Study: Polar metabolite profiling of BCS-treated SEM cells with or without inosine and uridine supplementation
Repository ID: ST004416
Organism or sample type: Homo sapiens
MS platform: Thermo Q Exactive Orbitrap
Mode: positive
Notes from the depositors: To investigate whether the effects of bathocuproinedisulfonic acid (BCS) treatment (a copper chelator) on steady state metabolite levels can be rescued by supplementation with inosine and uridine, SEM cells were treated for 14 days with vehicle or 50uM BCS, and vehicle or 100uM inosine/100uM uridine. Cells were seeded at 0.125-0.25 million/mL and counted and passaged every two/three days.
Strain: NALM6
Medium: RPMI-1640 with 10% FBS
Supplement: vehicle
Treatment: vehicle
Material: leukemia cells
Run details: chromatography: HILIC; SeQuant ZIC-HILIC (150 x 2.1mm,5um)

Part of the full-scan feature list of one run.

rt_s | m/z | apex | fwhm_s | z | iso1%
561 | 112.039 | 1.1e6 | 118 | - | -
562 | 338.341 | 2.5e6 | 195 | 1 | 30
568 | 231.011 | 7.9e6 | 16 | 1 | 7
568 | 226.056 | 1.5e6 | 14 | - | -
568 | 358.097 | 1.1e6 | 35 | - | -
570 | 363.053 | 1.3e6 | 40 | - | -
573 | 263.123 | 2.6e6 | 16 | 1 | 13
575 | 230.066 | 1.6e6 | 45 | - | -
579 | 335.073 | 2.3e6 | 13 | 1 | 11
583 | 234.108 | 1.1e6 | 29 | - | -
584 | 148.060 | 1.6e7 | 7 | - | -
584 | 278.087 | 8.3e6 | 5 | - | -
584 | 165.087 | 7.5e6 | 5 | - | -
584 | 321.092 | 4.1e6 | 5 | - | -
584 | 319.077 | 3.2e6 | 6 | - | -
584 | 277.103 | 3.2e6 | 6 | - | -
584 | 231.097 | 3.1e6 | 5 | - | -
584 | 258.110 | 2.9e6 | 5 | - | -
584 | 322.076 | 2.8e6 | 5 | - | -
584 | 505.069 | 2.8e6 | 5 | 1 | 19
584 | 324.092 | 2.5e6 | 5 | - | -
584 | 132.077 | 1.8e6 | 5 | 1 | 5
584 | 260.076 | 1.8e6 | 5 | - | -
584 | 275.087 | 1.7e6 | 6 | - | -
584 | 296.097 | 1.7e6 | 5 | - | -
584 | 249.108 | 1.6e6 | 8 | - | -
584 | 239.066 | 1.6e6 | 6 | - | -
584 | 232.081 | 1.5e6 | 5 | - | -
584 | 289.053 | 1.4e6 | 21 | - | -
584 | 126.022 | 1.4e6 | 5 | - | -
584 | 250.092 | 1.2e6 | 5 | - | -
584 | 368.081 | 1.1e6 | 7 | - | -
584 | 304.066 | 9.2e5 | 5 | - | -
584 | 340.087 | 8.9e5 | 5 | - | -
584 | 257.076 | 8.8e5 | 6 | - | -
587 | 104.107 | 1.7e6 | 33 | 1 | 6
588 | 232.043 | 1.0e6 | 55 | - | -
589 | 203.053 | 1.1e6 | 13 | 1 | 7
592 | 148.060 | 5.2e6 | 9 | - | -
597 | 347.058 | 2.2e6 | 23 | 1 | 10
601 | 321.092 | 8.9e5 | 6 | - | -
602 | 148.060 | 5.9e6 | 8 | - | -
602 | 278.087 | 1.9e6 | 5 | - | -
602 | 342.103 | 1.9e6 | 17 | 1 | 13
604 | 136.062 | 1.4e6 | 12 | - | -
605 | 442.063 | 1.7e6 | 19 | 1 | 14
608 | 405.009 | 2.3e6 | 15 | 1 | 10
608 | 584.088 | 1.5e6 | 15 | 1 | 18
609 | 226.056 | 6.1e6 | 28 | 1 | 6
612 | 737.993 | 3.0e6 | 17 | 1 | 30
612 | 136.062 | 3.0e6 | 8 | 1 | 6
612 | 291.129 | 1.9e6 | 13 | 1 | 11
613 | 508.003 | 1.8e7 | 20 | 1 | 12
615 | 529.971 | 5.2e6 | 20 | 1 | 26
615 | 570.998 | 2.8e6 | 20 | 1 | 25
616 | 212.095 | 1.2e7 | 197 | 1 | 8
619 | 382.078 | 2.4e6 | 23 | 1 | 13
623 | 177.051 | 1.4e6 | 13 | 1 | 6
624 | 134.045 | 1.5e6 | 14 | - | -
627 | 362.119 | 2.2e6 | 15 | 1 | 17
627 | 375.114 | 2.1e6 | 15 | 1 | 14
631 | 365.069 | 9.1e5 | 18 | 1 | 14
632 | 360.113 | 9.0e5 | 16 | 1 | 16
632 | 470.080 | 8.8e5 | 18 | 1 | 19
633 | 277.103 | 9.7e5 | 14 | 1 | 12
640 | 242.642 | 2.4e6 | 20 | 2 | 26
645 | 246.985 | 8.9e5 | 56 | - | -
653 | 344.108 | 1.0e6 | 15 | 1 | 13
669 | 262.050 | 1.4e6 | 81 | - | -
673 | 428.084 | 1.8e6 | 19 | 1 | 15
673 | 263.087 | 1.7e6 | 13 | 1 | 10
677 | 201.039 | 1.5e6 | 17 | - | -
685 | 384.077 | 1.1e6 | 18 | 1 | 14
686 | 484.976 | 3.6e6 | 18 | 1 | 11
686 | 502.002 | 2.4e6 | 19 | 1 | 11
686 | 547.972 | 1.3e6 | 20 | 1 | 25
687 | 506.944 | 1.6e6 | 19 | 1 | 25
689 | 215.016 | 2.6e6 | 20 | - | -
708 | 361.039 | 1.2e6 | 20 | 1 | 14
708 | 266.050 | 8.7e5 | 14 | 1 | 9
709 | 483.992 | 1.7e6 | 20 | 1 | 10
709 | 400.089 | 1.0e6 | 15 | 1 | 13
711 | 306.093 | 1.6e6 | 12 | 1 | 10
719 | 402.087 | 9.2e5 | 15 | 1 | 13
730 | 165.088 | 4.0e6 | 41 | - | -
738 | 156.077 | 3.1e6 | 48 | - | -
741 | 133.097 | 1.1e6 | 21 | 1 | 7
748 | 523.998 | 1.5e6 | 23 | 1 | 13
761 | 366.066 | 1.4e6 | 18 | 1 | 14
785 | 184.073 | 3.1e6 | 36 | - | -
785 | 246.181 | 1.1e6 | 21 | - | -
786 | 322.076 | 2.8e7 | 13 | 1 | 12
786 | 344.058 | 2.3e7 | 15 | 1 | 13
786 | 665.128 | 8.0e6 | 11 | 1 | 26
786 | 360.032 | 3.8e6 | 17 | 1 | 16
786 | 304.066 | 3.1e6 | 13 | 1 | 14
786 | 380.129 | 1.0e6 | 13 | 1 | 13
786 | 276.071 | 9.6e5 | 13 | 1 | 10
806 | 155.127 | 4.5e6 | 19 | - | -
806 | 137.103 | 2.5e6 | 22 | - | -
808 | 165.088 | 4.8e6 | 103 | - | -
808 | 156.077 | 3.4e6 | 75 | - | -
815 | 171.149 | 1.4e6 | 18 | - | -
830 | 118.086 | 6.6e6 | 306 | - | -
839 | 175.119 | 6.7e7 | 31 | 1 | 7
839 | 184.124 | 1.0e6 | 31 | - | -
839 | 176.116 | 9.6e5 | 33 | - | -
841 | 185.127 | 2.6e7 | 32 | - | -
845 | 171.149 | 1.5e6 | 48 | - | -
864 | 156.077 | 2.0e6 | 14 | - | -
867 | 171.149 | 1.4e6 | 10 | - | -
896 | 156.077 | 2.3e6 | 77 | - | -
945 | 175.119 | 2.0e6 | 34 | - | -
945 | 171.149 | 1.5e6 | 80 | - | -
951 | 156.077 | 1.6e6 | 29 | - | -
981 | 171.149 | 1.5e6 | 31 | - | -
998 | 175.119 | 1.3e6 | 7 | - | -
1033 | 128.953 | 2.0e6 | 17 | - | -
1041 | 128.953 | 2.7e6 | 7 | - | -
